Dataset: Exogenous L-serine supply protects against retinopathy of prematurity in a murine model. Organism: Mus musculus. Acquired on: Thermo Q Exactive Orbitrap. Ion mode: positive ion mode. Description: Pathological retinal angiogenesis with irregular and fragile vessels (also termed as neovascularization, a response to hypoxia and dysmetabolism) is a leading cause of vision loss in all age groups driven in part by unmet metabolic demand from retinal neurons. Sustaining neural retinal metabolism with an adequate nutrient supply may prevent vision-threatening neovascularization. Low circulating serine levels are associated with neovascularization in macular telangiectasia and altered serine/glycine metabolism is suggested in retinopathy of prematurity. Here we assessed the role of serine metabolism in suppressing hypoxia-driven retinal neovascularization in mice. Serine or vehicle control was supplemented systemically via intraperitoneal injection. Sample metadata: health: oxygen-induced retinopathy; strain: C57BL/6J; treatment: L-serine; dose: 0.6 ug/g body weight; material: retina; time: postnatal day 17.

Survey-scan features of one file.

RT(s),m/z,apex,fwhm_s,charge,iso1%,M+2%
1115,253.9449,3.1e4,136,-,-,-
1116,104.1274,6.7e4,4,-,-,-
1122,104.0882,2.4e5,11,-,-,-
1123,221.1486,3.1e4,16,-,-,-
1130,126.1023,2.6e5,41,-,-,-
1130,337.8977,8.7e4,10,-,-,-
1130,342.8533,2.5e4,11,-,-,-
1132,109.0761,1.2e5,41,1,8,-
1134,103.9553,5.8e4,41,-,-,-
1137,123.0402,5.2e4,176,-,-,-
1139,118.0861,6.0e4,64,-,-,-
1141,104.1265,1.2e5,7,-,-,-
1143,104.1262,1.2e5,11,-,-,-
1148,168.0683,1.9e5,194,-,-,-
1153,104.0882,8.4e4,7,-,-,-
1157,120.1018,1.0e5,40,-,-,-
1157,104.1264,8.4e4,7,-,-,-
1160,263.0367,6.6e4,269,-,-,-
1161,86.1111,5.9e4,25,-,-,-
1164,281.0472,1.5e5,266,-,-,-
1168,104.1262,6.5e4,8,-,-,-
1171,103.9553,5.4e4,15,-,-,-
1174,86.1112,7.0e4,26,1,6,-
1187,86.0821,7.2e4,18,1,6,-
1190,116.0818,3.3e4,22,-,-,-
1192,86.1115,6.9e4,8,-,-,-
1192,103.9553,5.5e4,17,-,-,-
1197,138.0577,6.1e4,281,-,-,-
1200,714.8909,2.3e4,11,-,-,-
1203,104.0708,1.3e5,172,-,-,-
1203,103.9553,5.6e4,7,-,-,-
1205,239.9999,2.5e4,115,-,-,-
1207,120.0474,8.5e4,281,-,-,-
1208,266.1588,2.7e4,19,-,-,-
1212,103.9553,5.8e4,12,-,-,-
1221,86.0823,4.0e4,32,-,-,-
1221,104.0880,2.7e4,51,-,-,-
1226,76.0762,4.4e4,29,-,-,-
1228,70.0656,2.6e5,28,-,-,-
1229,155.0785,4.5e4,29,-,-,-
1236,103.9553,6.7e4,21,-,-,-
1248,220.9245,3.4e4,277,-,-,-
1250,189.1339,1.2e5,23,1,6,-
1250,103.9554,6.1e4,14,-,-,-
1254,112.0870,7.9e4,36,-,-,-
1254,95.0607,4.5e4,35,-,-,-
1255,96.9576,4.8e4,239,-,-,-
1264,307.0264,2.7e4,61,-,-,-
1264,301.1512,2.5e4,26,-,-,-
1266,103.9554,7.3e4,8,-,-,-
1269,230.0528,3.1e4,58,-,-,-
1270,218.9356,2.4e4,66,-,-,-
1272,260.1707,2.3e4,17,-,-,-
1273,278.9021,2.7e4,62,-,-,-
1277,240.9174,2.2e4,51,-,-,-
1279,268.8923,3.4e4,39,-,-,-
1279,242.9718,3.2e4,64,-,-,-
1280,136.9495,3.1e4,57,-,-,-
1280,142.9477,2.9e4,157,-,-,-
1284,234.9169,7.6e4,43,-,-,-
1284,116.0019,4.0e4,116,-,-,-
1284,168.9455,3.6e4,44,-,-,-
1286,202.9208,7.5e4,50,-,-,-
1286,162.9285,5.0e4,55,-,-,-
1286,175.1183,5.0e4,277,-,-,-
1286,274.9092,4.0e4,35,-,-,-
1286,164.9295,3.0e4,52,-,-,-
1288,191.1383,1.1e5,14,1,7,-
1290,290.8832,2.4e4,23,-,-,-
1291,250.8908,4.5e4,14,-,-,-
1293,218.8948,3.9e4,12,-,-,-
1293,184.9193,2.8e4,12,-,-,-
1294,266.8648,6.2e4,8,-,-,-
1294,306.8571,2.9e4,7,-,-,-
1294,178.9024,2.5e4,11,-,-,-
1295,234.8685,3.5e4,10,-,-,-
1298,103.9554,6.8e4,11,-,-,-
1298,250.8425,2.8e4,11,-,-,-
1299,138.9191,6.2e4,112,-,-,-
1301,314.7862,1.1e5,13,-,-,-
1301,354.7786,6.3e4,18,-,-,-
1301,175.1435,5.1e4,65,-,-,-
1301,316.7844,4.2e4,13,-,-,-
1301,370.7527,4.0e4,9,-,-,-
1301,436.7245,3.2e4,11,-,-,-
1301,356.7767,2.3e4,16,-,-,-
1304,194.8762,3.0e4,20,-,-,-
1307,232.8408,5.9e4,16,-,-,-
1307,420.7501,4.1e4,19,-,-,-
1307,276.8305,3.1e4,14,-,-,-
1308,298.8124,2.5e5,19,-,-,-
1308,300.8105,6.6e4,21,-,-,-
1308,180.8708,4.1e4,18,-,-,-
1308,460.7428,2.9e4,15,-,-,-
1309,526.7145,2.4e4,18,-,-,-
1311,218.8650,6.2e4,14,-,-,-
1313,338.8047,1.6e5,15,-,-,-
1313,164.8970,4.6e4,30,-,-,-
1313,382.7943,4.5e4,15,-,-,-
1314,144.9582,1.5e5,8,-,-,-
1314,128.9792,1.1e5,8,-,-,-
1314,144.8946,9.7e4,9,-,-,-
1314,103.9554,9.1e4,26,-,-,-
1314,78.9686,3.1e4,12,-,-,-
1314,145.0129,2.5e4,27,-,-,-
1314,488.7588,2.2e4,23,-,-,-
1314,446.7671,2.2e4,22,-,-,-
1316,284.8365,1.7e5,27,-,-,-
1316,128.9261,1.6e5,10,-,-,-
1316,404.7764,9.9e4,29,-,-,-
1316,260.8566,4.9e4,29,-,-,-
1316,344.8387,4.4e4,25,-,-,-
1316,105.9536,3.9e4,24,-,-,-
1316,78.9432,3.5e4,17,-,-,-
1316,512.8032,3.5e4,17,-,-,-
1316,466.7768,2.4e4,14,-,-,-
1317,144.8957,2.1e5,12,-,-,-
1317,160.8644,8.6e4,25,-,-,-
1317,263.0815,6.8e4,74,-,-,-
1317,510.7409,5.4e4,23,-,-,-
1317,243.1566,3.1e4,19,2,45,-
1317,368.8185,2.5e4,23,-,-,-
1319,128.9269,2.1e5,15,-,-,-
1319,162.9283,3.7e4,22,-,-,-
1319,307.8604,3.6e4,17,-,-,-
1319,252.9273,2.7e4,11,-,-,-
1319,244.8827,2.7e4,19,-,-,-
1319,640.7228,2.6e4,14,-,-,-
1319,664.7937,2.4e4,9,-,-,-
1320,229.0493,7.5e4,19,-,-,-
1320,424.8630,5.3e4,11,-,-,-
1320,78.9688,3.6e4,26,-,-,-
1320,268.8923,2.8e4,11,-,-,-
1320,486.8631,2.8e4,7,-,-,-
1320,586.8193,2.3e4,9,-,-,-
1322,208.9376,2.1e5,12,-,-,-
1322,380.8732,2.0e5,10,-,-,-
1322,318.8988,2.0e5,11,-,-,-
1322,478.7926,2.0e5,12,-,-,-
1322,462.8186,1.6e5,11,-,-,-
1322,418.8547,1.5e5,11,-,-,-
1322,296.9170,1.4e5,12,-,-,-
1322,330.8753,1.4e5,11,-,-,-
1322,434.8289,1.1e5,15,-,-,-
1322,328.8646,1.1e5,19,-,-,-
1322,518.7853,9.1e4,12,-,-,-
1322,502.8112,8.5e4,11,-,-,-
1322,402.8811,7.9e4,10,-,-,-
1322,314.9013,7.8e4,10,-,-,-
1322,390.8003,7.8e4,20,-,-,-
1322,534.7592,7.3e4,15,-,-,-
1322,446.8449,7.3e4,10,-,-,-
1322,440.8365,7.1e4,12,-,-,-
1322,396.8731,7.0e4,10,-,-,-
1322,584.7568,6.0e4,14,-,-,-
1322,450.8028,5.8e4,19,-,-,-
1322,502.8370,5.5e4,12,-,-,-
1322,202.9206,5.5e4,17,-,-,-
1322,600.7309,5.3e4,15,-,-,-
1322,568.7826,5.1e4,10,-,-,-
1322,436.8394,4.9e4,8,-,-,-
1322,486.8374,4.6e4,10,-,-,-
1322,352.8446,4.4e4,12,-,-,-
1322,228.9088,4.2e4,14,-,-,-
1322,542.8561,3.9e4,12,-,-,-
1322,452.8133,3.7e4,12,-,-,-
1322,564.8371,3.7e4,11,-,-,-
1322,480.7903,3.6e4,11,-,-,-
1322,524.8190,3.5e4,10,-,-,-
1322,496.7646,3.4e4,12,-,-,-
1322,380.8989,3.2e4,11,-,-,-
1322,596.7854,3.0e4,15,-,-,-
1322,464.8813,2.6e4,8,-,-,-
1322,686.7745,2.4e4,11,-,-,-
1322,74.1085,2.3e4,30,-,-,-
1323,308.8549,2.0e5,17,-,-,-
1323,80.9542,2.0e5,32,-,-,-
1323,428.7950,1.9e5,18,-,-,-
1323,240.8853,1.0e5,20,-,-,-
1323,346.8492,7.3e4,14,-,-,-
1323,456.8106,7.0e4,12,-,-,-
1323,496.8291,5.3e4,15,-,-,-
1323,268.9012,5.0e4,12,-,-,-
1323,480.8552,5.0e4,12,-,-,-
1323,430.7930,4.5e4,18,-,-,-
1323,580.8116,4.4e4,12,-,-,-
1323,558.8293,4.1e4,14,-,-,-
1323,359.2388,3.6e4,17,-,-,-
1323,284.8660,3.2e4,19,-,-,-
1323,602.7932,3.0e4,9,-,-,-
1323,540.7928,2.7e4,14,-,-,-
1323,706.6944,2.7e4,11,-,-,-
1323,84.6929,2.6e4,15,-,-,-
1323,578.7488,2.5e4,10,-,-,-
1323,78.3589,2.5e4,17,-,-,-
1323,336.8707,2.5e4,11,-,-,-
1323,624.7494,2.2e4,14,-,-,-
1323,690.7213,2.2e4,12,-,-,-
1323,618.7667,2.2e4,13,-,-,-
1324,144.9578,1.7e5,7,-,-,-
1324,144.8944,1.7e5,10,-,-,-
1324,312.8907,1.5e5,14,-,-,-
1324,202.8911,1.3e5,26,-,-,-
1324,494.7665,1.3e5,17,-,-,-
1324,366.8206,1.0e5,22,-,-,-
1324,412.8467,5.6e4,18,-,-,-
1324,518.8111,4.8e4,14,-,-,-
1324,472.7846,4.6e4,18,-,-,-
1324,534.7846,3.8e4,14,-,-,-
1324,428.8208,3.3e4,20,-,-,-
1324,550.7326,2.9e4,15,-,-,-
1324,616.7050,2.6e4,20,-,-,-
1324,574.8035,2.4e4,18,-,-,-
1324,136.9494,2.3e4,17,-,-,-
1325,444.7689,8.6e4,25,-,-,-
1325,375.2129,2.6e4,26,-,-,-
1327,160.9369,7.7e4,6,-,-,-
1327,94.9131,2.4e4,37,-,-,-
1328,160.8631,9.0e4,10,-,-,-
1328,218.8946,5.3e4,27,-,-,-
1328,78.9435,3.4e4,20,-,-,-
1329,161.9041,1.0e5,10,-,-,-
1329,128.9803,8.6e4,11,-,-,-
1329,354.7785,3.8e4,18,-,-,-
1329,406.7744,3.1e4,26,-,-,-
1329,112.0950,2.2e4,39,-,-,-
1329,145.0132,2.2e4,52,-,-,-
1330,160.9380,9.1e4,8,-,-,-
1330,340.8028,4.5e4,15,-,-,-
1330,94.9467,2.5e4,34,-,-,-
1332,103.9554,7.3e4,34,-,-,-
1333,232.8408,2.5e4,21,-,-,-
1340,191.0758,5.6e4,20,-,-,-
1340,207.0498,5.5e4,19,-,-,-
1340,247.0421,2.8e4,23,-,-,-
1341,86.9090,5.7e4,27,-,-,-
1341,223.0236,2.6e4,19,-,-,-
1344,155.1264,1.6e5,16,-,-,-
1344,84.9116,1.5e5,28,-,-,-
1344,137.1031,9.1e4,18,-,-,-
1344,90.0949,8.6e4,19,-,-,-
1344,169.0942,7.0e4,19,-,-,-
1344,185.0680,3.3e4,16,-,-,-
1345,129.1020,4.1e4,24,-,-,-
1346,175.1597,5.3e4,7,-,-,-
1348,175.0757,7.3e4,8,-,-,-
1348,191.1018,4.4e4,23,-,-,-
1351,175.1611,1.0e5,15,-,-,-
1353,213.0739,1.7e5,28,1,7,6
1355,130.0972,2.1e5,23,1,4,-
1355,158.0919,1.9e5,22,1,5,-
1355,176.1155,1.6e5,24,1,6,-
1355,116.0706,1.3e5,23,-,-,-
1355,223.0821,6.6e4,26,-,-,-
1355,197.1001,5.7e4,18,-,-,-
1355,184.1296,5.5e4,24,-,-,-
1355,219.1078,4.0e4,20,-,-,-
1355,185.0805,3.8e4,8,-,-,-
1355,105.9536,3.2e4,33,-,-,-
1355,114.1025,2.3e4,19,-,-,-
1355,207.1082,2.2e4,18,-,-,-
1356,185.1731,3.8e4,15,-,-,-
1357,70.0656,1.1e5,20,-,-,-
1359,175.0763,1.1e5,20,-,-,-
1359,138.1050,6.3e4,24,-,-,-
1359,122.0842,2.9e4,23,-,-,-
1360,184.1233,2.0e5,23,-,-,-
1360,167.1031,4.7e4,23,-,-,-
1364,175.1615,4.6e4,11,-,-,-
1367,189.1338,8.9e4,23,-,-,-
1367,185.1714,3.0e4,23,-,-,-
1374,103.9554,6.8e4,17,-,-,-
1380,128.0704,4.5e4,73,-,-,-
1385,70.0657,1.2e5,136,-,-,-
1385,96.0811,6.7e4,107,-,-,-
1386,99.0919,2.5e4,62,-,-,-
1392,136.1024,2.7e4,50,-,-,-
1399,130.0860,1.9e5,28,-,-,-
1401,123.5941,1.0e5,22,-,-,-
1401,127.0977,6.5e4,60,-,-,-
1401,284.1360,3.6e4,19,-,-,-
1403,229.1538,3.0e4,24,-,-,-
1403,117.1022,2.6e4,30,-,-,-
1403,247.1775,2.5e4,26,-,-,-
1404,298.1864,2.6e4,53,-,-,-
1407,98.0967,5.3e4,69,-,-,-
1408,116.1070,2.3e4,120,-,-,-
1411,105.9535,3.4e4,8,-,-,-
1412,103.9554,7.0e4,17,-,-,-
1422,260.1960,5.5e4,37,1,13,-
1425,103.9554,6.5e4,18,-,-,-
1432,234.8686,3.9e4,145,-,-,-
1437,103.9554,6.5e4,7,-,-,-
1447,103.9554,6.2e4,15,-,-,-
1455,144.1016,9.5e4,28,-,-,-
1468,218.8948,4.5e4,209,1,13,-
1491,103.9554,6.1e4,19,-,-,-
1507,178.9024,3.1e4,230,-,-,-
1513,103.9554,5.6e4,8,-,-,-
1526,103.9554,6.8e4,26,-,-,-
1562,103.9554,5.9e4,13,-,-,-
1574,132.0765,1.1e5,5,-,-,-
1580,103.9554,6.2e4,21,-,-,-
1587,132.0765,6.3e4,5,-,-,-
1599,103.9554,5.5e4,17,-,-,-
1638,103.9555,5.4e4,25,-,-,-
1660,103.9555,4.8e4,15,-,-,-
1679,103.9555,4.8e4,15,-,-,-
1689,103.9555,4.7e4,8,-,-,-
1700,103.9554,4.8e4,18,-,-,-
1760,132.0765,9.9e4,5,-,-,-
1770,103.9554,4.6e4,17,-,-,-
